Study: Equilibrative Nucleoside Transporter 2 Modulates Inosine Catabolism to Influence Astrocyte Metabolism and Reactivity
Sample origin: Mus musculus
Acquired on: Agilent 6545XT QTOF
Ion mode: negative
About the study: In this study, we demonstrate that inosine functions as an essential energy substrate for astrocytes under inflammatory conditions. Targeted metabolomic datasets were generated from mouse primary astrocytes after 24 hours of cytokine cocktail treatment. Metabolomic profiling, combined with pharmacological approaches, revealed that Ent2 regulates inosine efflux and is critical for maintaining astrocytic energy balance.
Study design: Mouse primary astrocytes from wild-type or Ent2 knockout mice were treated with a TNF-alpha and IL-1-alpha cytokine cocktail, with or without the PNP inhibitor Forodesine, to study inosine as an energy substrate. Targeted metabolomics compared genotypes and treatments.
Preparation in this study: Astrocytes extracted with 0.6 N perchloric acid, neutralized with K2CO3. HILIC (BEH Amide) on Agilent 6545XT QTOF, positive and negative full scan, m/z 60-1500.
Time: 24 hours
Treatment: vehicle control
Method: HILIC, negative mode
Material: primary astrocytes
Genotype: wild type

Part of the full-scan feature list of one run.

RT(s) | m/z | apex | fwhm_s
698 | 463.7 | 2.7e2 | 4
699 | 411.1 | 3.0e2 | 3
699 | 351.1 | 2.8e2 | 4
700 | 544.1 | 3.8e2 | 39
700 | 460.4 | 3.5e2 | 7
700 | 397.0 | 3.7e2 | 9
700 | 395.1 | 3.4e2 | 6
700 | 329.6 | 3.1e2 | 17
701 | 282.7 | 3.8e2 | 18
701 | 556.1 | 2.5e2 | 2
701 | 307.5 | 3.4e2 | 9
703 | 471.6 | 3.8e2 | 17
703 | 608.6 | 3.7e2 | 10
704 | 312.1 | 3.8e2 | 15
704 | 452.1 | 2.9e2 | 6
705 | 416.6 | 3.2e2 | 6
705 | 617.6 | 3.6e2 | 9
705 | 318.6 | 3.5e2 | 6
705 | 434.1 | 3.5e2 | 24
705 | 411.1 | 2.9e2 | 5
706 | 454.4 | 2.8e2 | 5
706 | 517.1 | 3.0e2 | 6
707 | 423.1 | 3.2e2 | 6
708 | 571.6 | 3.4e2 | 2
708 | 538.4 | 3.4e2 | 2
708 | 457.0 | 3.4e2 | 12
708 | 334.0 | 3.2e2 | 5
708 | 361.1 | 3.0e2 | 4
708 | 156.9 | 2.8e2 | 6
710 | 608.6 | 2.9e2 | 8
711 | 419.1 | 3.2e2 | 7
711 | 272.5 | 2.8e2 | 5
711 | 304.0 | 2.5e2 | 4
711 | 396.4 | 3.4e2 | 5
713 | 474.7 | 3.7e2 | 2
713 | 467.6 | 3.3e2 | 4
713 | 396.1 | 3.1e2 | 11
715 | 616.7 | 2.9e2 | 13
715 | 617.7 | 2.5e2 | 5
716 | 80.9 | 3.6e2 | 23
716 | 411.1 | 3.3e2 | 3
716 | 544.1 | 3.9e2 | 21
716 | 448.1 | 3.0e2 | 5
717 | 281.1 | 3.4e2 | 10
717 | 352.4 | 3.5e2 | 6
717 | 717.1 | 2.9e2 | 5
718 | 251.0 | 2.9e2 | 4
719 | 307.6 | 3.2e2 | 6
719 | 623.4 | 2.9e2 | 5
720 | 474.7 | 3.5e2 | 2
721 | 419.1 | 2.8e2 | 6
722 | 456.3 | 3.8e2 | 12
722 | 475.1 | 3.5e2 | 5
723 | 255.2 | 3.2e2 | 11
723 | 423.1 | 2.6e2 | 7
723 | 62.0 | 2.8e2 | 10
724 | 155.9 | 2.8e2 | 3
724 | 471.6 | 3.6e2 | 5
724 | 440.6 | 2.9e2 | 4
725 | 347.1 | 3.7e2 | 17
725 | 272.5 | 2.9e2 | 3
726 | 382.1 | 2.7e2 | 5
727 | 467.5 | 3.5e2 | 15
728 | 456.4 | 3.0e2 | 4
729 | 78.0 | 3.6e2 | 5
729 | 471.4 | 3.0e2 | 24
730 | 622.8 | 3.4e2 | 17
732 | 550.1 | 3.1e2 | 5
732 | 174.0 | 2.6e2 | 4
733 | 451.6 | 3.8e2 | 16
734 | 434.1 | 2.4e2 | 4
735 | 281.5 | 2.8e2 | 7
736 | 372.1 | 3.7e2 | 35
736 | 717.1 | 3.0e2 | 4
737 | 62.0 | 3.0e2 | 4
738 | 78.0 | 3.1e2 | 5
740 | 456.0 | 2.8e2 | 7
742 | 469.4 | 2.5e2 | 4
743 | 489.1 | 3.6e2 | 8
745 | 490.1 | 3.1e2 | 3
747 | 484.4 | 3.6e2 | 9
748 | 483.1 | 3.2e2 | 8
750 | 272.1 | 3.0e2 | 7
751 | 456.2 | 2.5e2 | 3
751 | 78.0 | 2.7e2 | 4
755 | 283.3 | 3.5e2 | 7
755 | 467.4 | 3.1e2 | 3
757 | 489.1 | 3.4e2 | 8
757 | 623.1 | 2.9e2 | 5
757 | 467.0 | 3.4e2 | 8
757 | 436.1 | 3.0e2 | 7
760 | 120.0 | 2.9e2 | 6
760 | 456.0 | 2.8e2 | 8
761 | 208.0 | 3.1e2 | 3
762 | 99.0 | 2.8e2 | 9
762 | 489.7 | 3.4e2 | 2
763 | 85.0 | 2.6e2 | 2
764 | 272.1 | 2.9e2 | 4
765 | 467.0 | 3.9e2 | 9
765 | 468.7 | 2.3e2 | 4
768 | 283.3 | 3.0e2 | 3
771 | 78.0 | 2.6e2 | 3
772 | 69.0 | 3.0e2 | 4
773 | 463.0 | 3.8e2 | 8
776 | 99.0 | 3.4e2 | 10
776 | 462.6 | 3.2e2 | 9
779 | 462.8 | 3.4e2 | 12
783 | 372.1 | 2.7e2 | 3
784 | 265.1 | 2.9e2 | 4
784 | 283.3 | 2.7e2 | 6
785 | 99.0 | 3.3e2 | 4
785 | 69.0 | 2.8e2 | 5
792 | 99.0 | 3.5e2 | 23
792 | 78.9 | 3.0e2 | 5
793 | 69.0 | 3.8e2 | 7
803 | 283.3 | 3.4e2 | 5
809 | 478.1 | 2.9e2 | 2
813 | 69.0 | 3.4e2 | 3
817 | 283.3 | 3.8e2 | 22
817 | 113.0 | 2.7e2 | 6
818 | 477.7 | 2.6e2 | 5
825 | 157.0 | 2.5e2 | 7
827 | 113.0 | 3.3e2 | 4
828 | 69.0 | 2.8e2 | 8
829 | 78.9 | 3.1e2 | 7
833 | 283.3 | 3.2e2 | 11
836 | 117.0 | 2.8e2 | 3
836 | 157.0 | 2.6e2 | 6
841 | 136.9 | 2.7e2 | 5
844 | 69.0 | 3.3e2 | 21
845 | 147.0 | 3.4e2 | 11
845 | 157.0 | 2.6e2 | 4
846 | 80.9 | 2.8e2 | 4
853 | 157.0 | 3.3e2 | 10
864 | 283.3 | 3.5e2 | 7
870 | 121.0 | 3.2e2 | 8
872 | 69.0 | 3.2e2 | 15
875 | 283.3 | 2.9e2 | 7
878 | 121.0 | 2.9e2 | 5
884 | 157.0 | 3.6e2 | 6
889 | 121.0 | 3.4e2 | 6
891 | 283.3 | 2.8e2 | 7
900 | 121.0 | 3.1e2 | 6
907 | 121.0 | 3.8e2 | 5
908 | 80.9 | 3.1e2 | 3
916 | 73.0 | 3.2e2 | 10
916 | 283.3 | 3.0e2 | 7
918 | 157.0 | 3.9e2 | 22
918 | 69.0 | 2.6e2 | 2
919 | 173.0 | 3.3e2 | 3
928 | 69.0 | 3.0e2 | 5
929 | 283.3 | 2.7e2 | 3
934 | 157.0 | 2.9e2 | 4
936 | 173.0 | 2.4e2 | 6
942 | 283.3 | 3.2e2 | 12
942 | 173.0 | 3.9e2 | 3
942 | 80.9 | 2.7e2 | 9
942 | 117.0 | 2.5e2 | 6
948 | 99.0 | 3.7e2 | 12
951 | 80.9 | 2.2e2 | 3
